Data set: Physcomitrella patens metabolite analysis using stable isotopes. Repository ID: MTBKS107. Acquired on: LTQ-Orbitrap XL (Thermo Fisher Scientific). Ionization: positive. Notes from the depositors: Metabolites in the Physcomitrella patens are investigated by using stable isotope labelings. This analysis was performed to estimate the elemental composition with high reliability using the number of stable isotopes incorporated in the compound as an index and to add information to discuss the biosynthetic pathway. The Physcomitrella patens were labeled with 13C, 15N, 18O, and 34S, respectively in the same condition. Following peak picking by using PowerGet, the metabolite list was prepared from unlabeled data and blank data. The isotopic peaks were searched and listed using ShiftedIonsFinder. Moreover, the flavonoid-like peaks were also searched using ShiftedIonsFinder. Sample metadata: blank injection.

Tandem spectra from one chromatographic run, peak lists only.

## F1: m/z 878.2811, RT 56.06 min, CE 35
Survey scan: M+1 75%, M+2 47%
267.0643	17
281.1462	28
324.9484	9
341.1397	15
355.0977	100
371.0761	23
429.0191	17
445.0093	20
493.2096	6
503.0013	21
518.8942	13
523.0977	6
578.2996	11
604.5523	6
773.9258	6
775.3747	7
813.5925	16
814.4683	26
817.4205	8
859.6313	10
860.5026	11
861.4963	9

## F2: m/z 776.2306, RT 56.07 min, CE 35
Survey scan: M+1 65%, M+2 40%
249.0938	5
251.0531	5
265.2132	7
267.0841	13
281.0708	63
297.0296	15
298.9714	4
341.1089	20
355.1606	32
371.0157	50
429.0093	53
444.4297	5
445.0859	39
502.8464	91
503.8950	3
518.8798	25
724.6918	3
739.9597	37
740.6450	100
756.4403	4
757.4324	4
758.5286	6

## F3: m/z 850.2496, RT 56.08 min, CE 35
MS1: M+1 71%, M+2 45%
248.9831	4
250.9307	5
267.1251	9
281.1035	34
325.0974	8
341.0788	12
355.1815	100
371.0225	17
429.0916	21
444.9297	31
502.0615	4
502.9576	11
518.8993	5
576.7231	5
595.3707	5
775.4241	6
790.0620	4
813.1151	5
814.4608	76
831.4554	12
832.6772	5
833.4829	19

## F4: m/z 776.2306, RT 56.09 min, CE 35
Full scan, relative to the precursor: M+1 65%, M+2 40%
267.0306	9
281.1306	59
282.1880	33
298.8700	14
311.2916	8
341.1651	20
342.2704	18
355.1764	13
355.9916	13
371.0025	25
371.8346	24
428.9508	21
430.0728	27
444.9954	20
446.0474	25
502.7502	35
503.7490	77
661.2875	10
740.8031	28
741.5854	100
758.5269	17
759.4374	33

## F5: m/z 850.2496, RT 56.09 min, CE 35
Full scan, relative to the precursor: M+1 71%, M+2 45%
281.1463	30
282.2367	17
296.8977	12
325.1609	13
355.1472	98
356.1130	81
370.9788	22
429.0453	21
429.9407	15
444.7674	14
445.9456	27
503.0131	26
504.0944	20
520.0256	11
577.3580	28
769.6933	18
787.5065	12
815.2367	100
815.9323	36
832.5481	15
833.7270	25
834.6329	13

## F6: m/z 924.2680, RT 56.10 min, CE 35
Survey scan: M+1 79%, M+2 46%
281.0246	10
309.3086	6
325.2364	7
341.1509	23
355.1526	34
370.8622	10
429.0738	52
445.1248	17
503.0455	10
518.7971	5
603.6985	5
616.3320	7
649.1494	7
677.5834	6
758.2222	7
849.4153	12
860.3532	7
865.7917	6
887.0402	7
888.3221	100
906.0307	12
907.2958	24

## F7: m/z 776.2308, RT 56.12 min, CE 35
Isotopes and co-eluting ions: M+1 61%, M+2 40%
249.0882	4
265.1458	6
267.1249	13
281.0851	55
282.0923	6
296.9941	13
341.0836	13
355.0832	29
371.0006	44
388.6747	10
428.9865	46
430.0740	7
444.9052	34
446.0542	4
502.8767	78
503.8291	11
518.7969	19
739.6179	6
740.4755	100
741.6553	9
757.4233	4
758.2998	4

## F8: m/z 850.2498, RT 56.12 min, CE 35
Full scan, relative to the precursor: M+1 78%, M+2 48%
251.0472	8
267.0922	20
281.1729	30
297.0618	8
324.9163	13
341.1913	20
355.1299	100
371.1062	14
429.0146	28
445.0820	22
502.9656	21
518.8001	5
564.6371	10
576.7591	6
790.6867	5
803.9972	13
813.5635	23
814.4113	60
815.0621	11
831.3035	8
832.1346	6
833.4244	25

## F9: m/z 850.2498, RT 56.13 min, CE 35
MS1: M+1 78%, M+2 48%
249.1818	12
266.9662	24
281.1619	55
341.1192	16
354.4094	14
355.1050	72
356.1324	100
370.9078	25
429.0001	19
430.0657	22
446.0369	26
502.9355	13
504.1000	26
551.6213	16
577.5466	17
776.6597	13
805.3108	12
815.0197	73
815.7682	58
832.3471	12
833.3663	37
834.2876	16

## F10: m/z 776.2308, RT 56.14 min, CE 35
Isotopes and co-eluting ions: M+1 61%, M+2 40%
267.9479	8
281.1486	38
282.1413	26
297.9655	9
341.2814	10
355.2334	12
356.0905	15
370.9340	22
371.9048	22
429.1317	18
430.1450	36
445.3059	12
446.0128	15
503.0843	36
503.9611	39
519.3303	10
661.7503	7
702.6623	11
731.3802	11
740.2560	8
741.5396	100
758.6126	7

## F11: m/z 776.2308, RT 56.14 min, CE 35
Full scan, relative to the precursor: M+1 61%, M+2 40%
281.1494	64
282.2248	25
283.1947	31
297.0085	13
342.1187	11
355.0479	12
357.0410	23
371.1152	13
429.0566	21
430.2321	16
431.0501	37
436.1422	12
446.1144	25
502.9910	38
503.9458	29
504.8802	100
520.9729	13
577.3001	15
741.9393	30
742.6176	80
759.5025	22
760.4246	15

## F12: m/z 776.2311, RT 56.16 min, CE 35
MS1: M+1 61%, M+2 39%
223.0911	4
249.1242	5
251.1585	4
265.0827	4
267.1610	14
281.0992	65
296.9503	17
341.0163	18
355.1976	32
370.9900	47
388.3621	7
429.0212	52
444.9129	40
502.8995	98
503.8545	4
518.8373	24
713.5626	4
739.7322	17
740.5479	100
756.5385	5
757.4322	4
758.4163	5

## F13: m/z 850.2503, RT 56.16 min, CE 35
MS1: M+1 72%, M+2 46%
267.1043	15
281.1400	40
325.2203	6
327.1137	7
341.0182	15
355.1052	100
371.0618	25
388.7462	6
429.0612	26
445.1023	27
462.4039	6
502.9375	21
518.8746	8
545.4405	6
576.4875	9
595.4844	8
661.9173	6
791.5782	6
813.9297	41
814.5707	56
831.4748	11
833.3077	19

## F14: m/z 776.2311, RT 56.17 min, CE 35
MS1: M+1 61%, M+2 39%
267.2617	14
281.1587	42
282.1811	32
298.0478	10
342.0666	16
355.1484	18
356.0844	17
371.1951	33
372.0634	25
429.0256	26
430.0683	34
444.9336	21
445.6609	15
446.2668	18
502.8437	36
503.9218	58
713.5076	11
717.6752	9
740.5676	13
741.5766	100
759.4904	16
760.3652	9

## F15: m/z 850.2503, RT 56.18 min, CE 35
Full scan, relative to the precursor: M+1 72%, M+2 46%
267.0895	27
281.2709	17
325.2278	12
341.1112	13
342.1387	11
355.1357	81
356.1850	55
370.8855	11
428.9153	19
429.9294	13
445.0950	17
503.9734	34
551.4787	10
577.0761	12
577.8295	16
769.3284	10
787.6960	15
805.5765	11
808.8388	11
814.6878	20
815.4349	100
833.5412	11

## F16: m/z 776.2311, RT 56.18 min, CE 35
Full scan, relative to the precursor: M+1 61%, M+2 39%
267.0549	17
281.1512	40
282.0703	28
283.1304	32
355.1824	22
371.1165	31
372.1184	16
429.3616	18
430.2328	23
431.1253	45
445.1618	13
447.0161	21
482.4425	30
504.8490	100
617.3465	13
717.5240	20
733.3491	19
741.3243	21
742.2245	69
742.8699	50
759.5960	30
760.7049	15

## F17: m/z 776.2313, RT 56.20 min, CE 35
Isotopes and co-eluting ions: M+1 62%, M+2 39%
249.1123	4
251.1588	5
265.0775	4
267.1304	11
281.0827	61
282.2478	5
297.0483	13
325.1320	4
341.0800	16
355.0367	26
370.9783	48
429.0127	52
444.8959	40
445.9613	4
502.2987	12
502.9359	78
504.0135	5
518.8224	25
739.5751	8
740.4435	100
741.6807	8
757.6704	5

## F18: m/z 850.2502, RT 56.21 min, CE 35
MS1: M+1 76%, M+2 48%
251.0105	6
266.9826	17
281.1992	32
325.0818	9
341.1322	14
345.2138	4
355.1721	100
371.0829	31
429.0934	23
445.0894	22
502.8132	15
571.5826	4
576.5997	14
675.4792	3
768.4597	4
775.4122	4
813.1447	11
813.8730	13
814.5560	66
831.4890	7
832.7410	6
833.6829	7

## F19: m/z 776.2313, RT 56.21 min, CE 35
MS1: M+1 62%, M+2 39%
281.1471	84
282.0695	34
341.1698	26
355.0013	19
356.1949	16
371.0114	27
372.0616	15
428.9287	26
430.0005	40
444.8261	14
445.8608	26
502.9144	25
503.9201	70
520.0759	14
647.5305	11
661.5661	12
713.2543	16
717.5383	12
740.5267	26
741.6019	100
758.7969	11
759.5855	12

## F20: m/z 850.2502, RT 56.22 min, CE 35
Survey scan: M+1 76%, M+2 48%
267.1479	13
281.1385	21
282.1931	21
341.1075	12
355.1141	61
356.2191	57
371.0388	13
372.1337	10
429.0544	14
430.1293	7
446.0609	18
502.9089	11
504.1000	12
519.2213	8
519.9116	7
577.6788	11
787.6020	8
789.6058	9
805.6292	8
814.6636	19
815.6027	100
833.6801	15

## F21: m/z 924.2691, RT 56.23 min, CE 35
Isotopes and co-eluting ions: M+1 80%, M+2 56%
281.1742	8
325.1544	7
341.1624	10
355.0513	22
370.9480	8
429.0041	39
483.3003	3
502.8584	11
538.2949	5
668.1515	7
669.3100	3
671.6713	4
712.1799	4
777.5408	5
795.3657	8
865.2486	5
871.7119	3
887.2881	13
888.4518	100
891.5635	4
905.2647	10
907.1447	17

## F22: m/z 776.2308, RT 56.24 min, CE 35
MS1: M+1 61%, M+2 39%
249.1295	5
251.0907	5
265.1573	5
267.0574	13
281.0984	67
296.9886	14
298.9854	4
341.1204	16
355.1458	27
370.9122	44
429.0361	52
430.0662	4
444.9871	37
502.3223	13
502.9279	76
503.9330	5
518.8210	22
713.3984	4
739.5524	13
740.5596	100
757.3384	3
758.3975	3

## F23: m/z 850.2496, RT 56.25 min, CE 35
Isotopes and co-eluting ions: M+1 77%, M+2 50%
249.0950	6
251.1378	5
267.0410	13
281.1111	58
341.1144	16
355.1652	97
371.1024	24
429.0782	39
445.0854	26
462.5399	5
502.9105	24
518.8403	5
576.7537	15
638.0431	6
703.4589	9
768.5040	7
769.4056	7
775.5355	8
786.3810	7
814.3978	100
831.5974	10
833.1344	27

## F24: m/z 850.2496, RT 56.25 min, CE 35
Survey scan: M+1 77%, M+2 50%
267.0551	23
281.1932	37
282.1258	21
342.1169	13
355.0771	88
356.0792	70
371.1480	14
372.1187	15
429.1612	25
430.2402	20
444.8198	15
446.0661	27
502.7621	21
503.8746	21
551.4253	18
577.7404	18
777.4582	15
787.7068	23
801.5895	13
814.4188	19
815.3951	100
833.1881	29

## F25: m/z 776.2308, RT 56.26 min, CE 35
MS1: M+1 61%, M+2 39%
251.8328	9
265.2482	12
267.1200	12
281.1683	74
282.2060	41
296.8655	13
341.0314	15
342.2232	26
355.1497	24
356.1600	23
372.0339	31
428.7756	14
430.0292	42
444.8859	16
445.7899	11
502.7496	27
503.9131	69
519.7934	13
549.3917	10
740.7286	18
741.5750	100
758.5433	15

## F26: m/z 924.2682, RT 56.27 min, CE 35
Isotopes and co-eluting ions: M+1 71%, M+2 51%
267.0447	5
281.1300	5
325.1029	9
341.0542	22
355.1142	26
371.1133	13
429.0081	64
502.9777	6
597.0141	6
634.6461	8
635.3406	7
658.6315	5
668.7279	7
864.9037	6
872.4045	6
877.7318	14
888.0905	100
888.7543	40
905.7919	6
906.7990	27
907.4223	27
908.3672	6

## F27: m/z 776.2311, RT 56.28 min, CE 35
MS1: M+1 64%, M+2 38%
249.0423	5
251.0202	6
265.1725	5
267.0697	13
281.1369	73
297.0266	16
298.6943	7
325.2074	5
341.1369	19
355.1693	27
370.9534	47
429.0117	53
444.9810	37
502.8611	99
518.8259	22
724.2851	4
738.9592	4
739.7935	15
740.5512	100
741.6982	5
758.5071	4
759.4751	4

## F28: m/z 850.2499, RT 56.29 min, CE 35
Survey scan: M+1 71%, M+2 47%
267.1507	18
281.0509	45
325.0797	14
341.1253	24
355.1761	100
371.1763	13
388.9230	5
429.0597	29
444.9518	19
502.7987	22
518.7214	8
576.4872	15
677.9487	6
733.5919	6
789.3796	9
803.5923	11
812.9476	8
814.4311	72
831.5189	19
832.4094	15
833.0242	8
833.6428	6

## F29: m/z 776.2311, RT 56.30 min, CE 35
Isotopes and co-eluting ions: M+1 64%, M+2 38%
251.9503	9
266.9660	22
281.1417	57
282.1843	17
284.9376	10
297.0595	9
326.1134	10
341.1602	17
354.9001	14
356.2411	20
370.9638	28
372.0981	19
429.0591	19
429.9891	29
446.0111	13
502.8663	30
504.0260	68
519.5773	14
741.3094	100
742.0693	16
758.7101	11
759.5597	13

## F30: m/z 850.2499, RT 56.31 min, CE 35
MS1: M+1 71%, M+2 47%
267.1281	16
281.0071	21
282.1475	16
340.9785	16
355.1517	87
356.2043	45
370.9563	24
429.1329	18
430.0749	15
444.9882	27
446.1345	15
503.9255	15
551.5933	9
577.5925	19
593.3145	11
595.2675	9
769.3448	11
790.4403	19
800.9995	10
814.5561	31
815.5330	100
832.9962	11

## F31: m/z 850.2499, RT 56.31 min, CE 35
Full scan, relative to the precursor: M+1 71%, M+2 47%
266.9450	15
281.2272	26
341.1890	16
355.0858	50
356.3883	41
357.1977	54
370.9299	25
372.3261	13
430.2991	16
431.1290	15
446.9041	12
504.1374	21
519.7920	11
577.9973	15
578.9171	14
791.4027	13
806.0325	11
815.1701	32
815.9630	40
816.6643	100
833.4366	18
834.5668	17

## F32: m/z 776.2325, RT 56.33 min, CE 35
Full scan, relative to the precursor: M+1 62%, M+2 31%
223.1052	3
249.1500	6
251.1107	3
265.0955	5
267.0877	14
281.1213	81
296.9843	13
341.1243	16
355.0978	32
370.9704	52
388.6937	6
429.0646	55
444.9498	44
502.3057	11
502.9448	82
503.9703	4
518.3271	6
518.9378	23
724.6162	3
739.8139	29
740.5685	100
758.5468	3

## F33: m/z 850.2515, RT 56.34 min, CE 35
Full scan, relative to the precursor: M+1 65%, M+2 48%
249.1995	7
266.9062	14
281.1299	49
285.2130	7
297.0518	6
325.1522	9
341.1303	13
355.1555	100
358.2861	6
371.1611	22
429.1795	19
442.4224	6
445.0345	20
502.8107	37
518.7182	12
576.8082	8
789.6422	6
813.3813	8
814.3866	100
831.5607	11
832.4009	10
833.3400	17

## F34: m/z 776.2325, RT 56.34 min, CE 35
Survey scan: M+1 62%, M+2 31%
268.0970	15
281.0745	41
282.2313	27
341.0875	14
355.1665	22
356.1236	15
371.1905	25
372.1403	18
429.0556	19
430.0200	21
444.8108	11
445.8762	8
503.0838	33
504.1038	66
589.4277	21
702.5427	10
717.0825	11
730.9177	9
741.1583	100
741.8223	42
758.4843	16
759.6002	9

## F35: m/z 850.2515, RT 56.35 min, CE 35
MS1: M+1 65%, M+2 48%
281.1056	41
282.1494	20
341.0716	26
342.2000	26
355.0622	100
356.2081	70
371.1287	25
429.1274	24
445.1888	25
446.1198	39
502.8000	27
503.8649	40
551.4087	18
577.5994	45
579.6227	16
595.3112	16
805.0443	18
814.0414	16
815.1362	69
815.8038	71
833.6711	16
834.6570	16

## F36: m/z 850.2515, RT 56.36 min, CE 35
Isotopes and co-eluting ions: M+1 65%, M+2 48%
251.0687	15
267.1461	21
281.1267	40
282.2681	16
355.0927	89
356.0333	58
357.0036	61
370.8482	34
372.1000	21
429.0605	16
430.9741	39
445.0668	19
446.9644	21
505.0647	16
576.9356	22
578.7509	15
596.1104	19
777.5297	33
792.7412	15
815.7551	60
816.6877	100
834.7796	15

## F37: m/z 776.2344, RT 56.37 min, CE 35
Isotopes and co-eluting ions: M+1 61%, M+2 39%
249.0527	5
251.1228	6
265.1530	4
267.1777	13
281.1035	61
296.9907	17
298.7619	4
325.0953	4
341.0451	15
355.1253	26
370.9625	42
372.0145	3
388.7834	6
429.0201	52
444.8997	39
502.8861	83
503.9515	5
518.8508	22
739.5284	11
740.5262	100
757.2706	3
758.4604	3

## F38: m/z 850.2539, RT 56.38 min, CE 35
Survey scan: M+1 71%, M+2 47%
265.1860	10
267.0652	13
281.0857	39
297.1648	8
325.0660	7
341.1487	31
355.1228	100
371.1081	19
429.0972	37
444.9506	25
481.2975	5
502.8205	35
518.8666	14
576.6758	8
617.5635	5
768.5618	5
812.9576	7
813.6246	9
814.4913	92
831.3733	17
833.4017	14
834.4226	11

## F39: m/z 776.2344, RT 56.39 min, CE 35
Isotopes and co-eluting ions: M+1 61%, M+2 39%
249.0591	13
281.0646	66
282.1027	45
341.1579	32
342.0182	15
355.1183	22
356.2310	27
370.9524	34
371.9879	39
429.1799	37
430.0715	51
444.8473	17
446.0104	36
502.8127	42
504.0052	100
518.8662	14
547.4917	15
716.4564	12
725.4141	13
741.1154	70
741.7366	71
758.6375	31

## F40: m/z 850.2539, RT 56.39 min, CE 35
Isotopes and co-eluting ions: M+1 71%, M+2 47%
251.0500	12
267.0573	24
281.0749	33
282.1179	28
297.1626	13
325.1945	12
355.2404	93
356.2638	45
372.0320	16
429.0506	12
429.9670	19
444.9324	21
446.2481	17
503.1683	16
504.0510	35
520.0536	13
577.7032	25
813.9705	24
814.9261	48
815.5866	100
833.5909	16
834.5072	30

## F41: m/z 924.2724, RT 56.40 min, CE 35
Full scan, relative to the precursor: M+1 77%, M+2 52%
325.0720	5
341.0157	8
355.2216	24
370.9047	11
371.9730	4
380.4028	6
429.0643	46
444.8656	10
643.3431	4
649.5163	5
664.6318	5
668.1767	11
705.3145	5
751.3926	4
765.0947	6
768.6246	4
807.2084	6
863.6567	8
887.3069	7
888.3456	100
906.0200	12
907.1097	17

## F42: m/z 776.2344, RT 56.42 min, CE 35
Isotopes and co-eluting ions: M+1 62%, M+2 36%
249.1032	6
265.2015	5
267.0988	15
281.1546	64
282.0727	5
297.0089	14
298.9369	5
341.1115	17
355.0894	27
370.9973	53
388.8114	6
428.9837	52
430.1505	4
445.0504	37
502.8463	94
504.0644	11
518.8282	20
739.6696	17
740.5630	100
741.7852	7
758.2809	7
759.4152	5

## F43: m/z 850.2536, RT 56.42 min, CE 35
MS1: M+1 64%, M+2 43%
250.9853	10
267.0576	16
281.2046	38
325.1804	7
327.2961	4
341.0443	12
355.1176	100
371.0003	22
429.1552	25
445.0432	30
502.3174	13
503.1237	13
518.7584	6
575.8474	5
632.9567	4
789.4110	10
813.3520	9
814.0377	14
814.6674	52
831.2359	7
832.4950	13
833.3724	13

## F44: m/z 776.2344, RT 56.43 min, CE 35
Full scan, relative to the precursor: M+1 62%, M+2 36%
267.3103	20
281.0920	55
282.0833	28
297.0694	10
298.0894	10
342.1545	17
355.2725	11
356.1798	12
370.9440	16
372.0251	19
429.2190	31
430.0428	28
444.9941	15
503.0409	40
504.0970	45
518.5419	10
520.0707	16
725.1396	11
731.6148	9
741.3271	100
758.6013	18
759.3246	10

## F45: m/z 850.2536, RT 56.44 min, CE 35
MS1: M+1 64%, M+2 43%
267.1142	13
281.1614	45
282.1645	11
298.2139	8
341.1061	7
342.1861	8
355.0560	100
356.1631	56
370.9225	12
428.8920	12
430.0166	29
445.2147	15
445.9999	15
502.9490	15
503.9766	25
577.6478	43
579.2895	7
787.5059	13
805.0168	16
814.9430	46
815.6828	61
833.9197	20

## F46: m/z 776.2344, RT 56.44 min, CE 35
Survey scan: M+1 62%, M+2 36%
267.2353	10
281.1046	42
282.1602	15
283.1331	25
343.0682	9
355.1630	13
356.2467	9
371.0377	18
372.3364	12
373.0973	11
428.9528	17
430.0264	20
431.0802	28
445.9679	10
447.0695	13
502.8787	28
503.9218	12
504.9097	43
520.9810	12
742.5660	100
759.5512	15
760.4598	10

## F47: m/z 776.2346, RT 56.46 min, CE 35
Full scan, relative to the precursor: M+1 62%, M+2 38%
223.0820	5
249.1340	4
265.1544	5
267.1005	14
281.1075	61
296.9211	13
325.1786	4
341.0667	16
355.0914	30
370.9678	48
429.1077	54
444.9526	37
502.2165	9
502.8959	79
504.0320	5
518.7853	22
724.4176	5
738.9548	4
739.7883	17
740.5545	100
741.5609	7
756.4438	6

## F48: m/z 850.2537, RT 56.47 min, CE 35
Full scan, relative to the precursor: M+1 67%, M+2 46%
251.0473	10
265.1360	7
267.1278	16
281.2184	31
325.0294	10
341.2317	9
355.0520	100
371.0664	20
428.9489	45
445.0609	24
474.5040	7
503.0488	15
555.1391	7
576.4824	7
592.6537	7
595.5753	7
775.5314	7
813.5423	31
814.4666	73
815.4344	12
831.8139	16
833.3355	26

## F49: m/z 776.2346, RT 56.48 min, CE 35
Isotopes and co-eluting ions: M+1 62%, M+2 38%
281.1204	100
282.0616	32
341.1596	16
341.9872	16
355.1686	16
356.1136	18
370.9069	40
372.0092	31
429.1413	47
430.0812	54
445.0476	44
446.1486	21
502.8306	54
503.9160	62
518.9224	19
519.7172	16
523.1420	18
533.2047	14
731.5375	14
740.9664	76
741.7675	51
759.3624	17

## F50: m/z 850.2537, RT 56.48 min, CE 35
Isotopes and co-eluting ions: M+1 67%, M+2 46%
267.1130	20
281.1076	34
282.1855	22
296.8809	10
325.0697	15
341.1829	11
355.1246	81
356.1481	66
371.0504	28
371.9070	20
428.9877	13
446.0247	20
502.6965	19
503.8154	19
551.3368	10
576.6328	12
577.6873	26
790.5328	11
814.5662	49
815.5124	100
833.0278	11
834.3445	20

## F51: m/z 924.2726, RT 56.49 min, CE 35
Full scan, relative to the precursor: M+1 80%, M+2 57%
267.1529	7
281.1658	16
325.2126	13
340.9513	19
354.9964	15
370.9633	10
429.0323	46
444.8483	7
597.1170	8
642.6870	5
649.5375	5
668.8109	9
774.5101	6
849.5019	5
862.7798	8
874.2208	7
879.6692	4
887.7221	16
888.5775	100
905.7471	7
906.4970	12
907.6000	7

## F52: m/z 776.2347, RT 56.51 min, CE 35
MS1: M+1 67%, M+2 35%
249.0647	4
251.0070	5
265.0531	4
267.1309	11
281.0721	59
296.9389	13
325.0840	3
341.0426	15
355.1048	27
370.9855	41
429.0103	47
430.0925	3
444.9373	33
502.8499	83
503.9551	5
518.7910	21
724.2811	5
739.4947	12
740.4922	100
741.6367	5
757.4720	4
759.3115	3

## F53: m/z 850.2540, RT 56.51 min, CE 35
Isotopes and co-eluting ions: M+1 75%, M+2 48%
250.9674	5
265.0659	7
266.9695	15
281.1243	35
296.3349	6
341.1350	18
355.2188	100
371.2308	9
429.1365	26
444.8784	34
502.4510	12
503.3258	7
518.5852	6
576.7299	18
785.8276	6
813.5094	9
814.1473	48
814.8423	50
822.7955	5
831.3035	12
832.6252	7
833.4919	26

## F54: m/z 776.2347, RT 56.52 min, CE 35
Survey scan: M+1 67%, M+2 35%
267.0798	13
281.1538	55
282.1567	37
341.2463	22
342.0369	18
355.2854	16
356.1843	26
371.0544	27
372.0774	20
428.9091	41
430.0697	36
444.9351	14
445.8431	14
502.9721	38
503.8748	100
519.7552	12
703.6880	13
713.4816	16
741.0293	67
741.6689	92
758.6843	13
759.7706	18

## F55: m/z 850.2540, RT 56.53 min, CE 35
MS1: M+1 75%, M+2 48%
250.9766	15
266.9915	22
281.0353	48
282.0214	12
325.3045	14
341.1485	13
355.1863	100
356.1371	46
371.0113	17
372.0141	12
429.0716	15
444.9554	34
445.7502	11
502.8836	13
503.8340	38
551.7012	9
577.3665	22
769.4468	11
787.2726	11
801.4979	10
814.9211	30
815.5706	72

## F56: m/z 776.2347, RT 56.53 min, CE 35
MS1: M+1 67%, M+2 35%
265.2716	18
281.1278	38
282.0120	15
283.1857	34
343.1080	21
356.9331	44
370.9310	38
372.0154	17
373.0685	15
429.0651	16
430.9814	41
445.8702	25
446.8979	27
502.8729	24
504.3710	49
505.1219	52
518.9213	16
520.7347	18
731.5785	14
742.0939	100
742.8484	76
759.5359	26

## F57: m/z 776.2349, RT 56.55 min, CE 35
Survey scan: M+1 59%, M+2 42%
249.1366	5
251.0472	6
265.0876	6
267.1603	12
281.0652	62
297.0130	15
324.9280	5
341.0555	13
355.1288	29
371.0121	44
388.7861	6
429.0117	53
444.9025	36
502.8858	77
503.9974	5
518.8692	16
739.0472	5
739.6860	9
740.5123	100
741.6053	6
757.1094	5
758.6840	3

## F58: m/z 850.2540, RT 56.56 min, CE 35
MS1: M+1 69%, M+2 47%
251.1245	7
267.0833	27
281.1375	42
296.8537	11
324.9160	12
341.1258	23
355.1676	75
371.1886	28
429.1055	17
444.9312	14
503.0284	33
549.2932	6
587.0850	6
733.3055	8
786.4872	8
787.5509	9
789.3743	6
813.5745	10
814.4874	100
831.6056	14
832.7669	9
833.4868	21

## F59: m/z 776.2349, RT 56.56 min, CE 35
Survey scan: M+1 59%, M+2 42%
223.1507	15
251.0644	23
268.2382	18
281.1918	71
282.0342	38
341.2917	14
342.1026	22
355.1545	25
356.2178	21
371.4163	25
372.1285	21
429.0597	23
430.0687	37
444.8708	28
503.1182	59
504.0255	81
519.9285	17
703.4948	17
741.1661	100
741.8436	24
758.1514	23
759.3024	24

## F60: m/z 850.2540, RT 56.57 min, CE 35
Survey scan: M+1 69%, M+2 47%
267.0628	18
281.0630	30
282.0882	13
341.2128	33
355.1163	73
356.1597	78
370.7957	31
371.9905	12
428.8767	23
430.0352	27
444.7421	20
446.0294	31
503.8766	24
531.5734	13
551.4515	12
576.9261	19
815.1633	100
815.8060	48
818.5306	14
832.2407	12
833.3271	21
834.4118	20
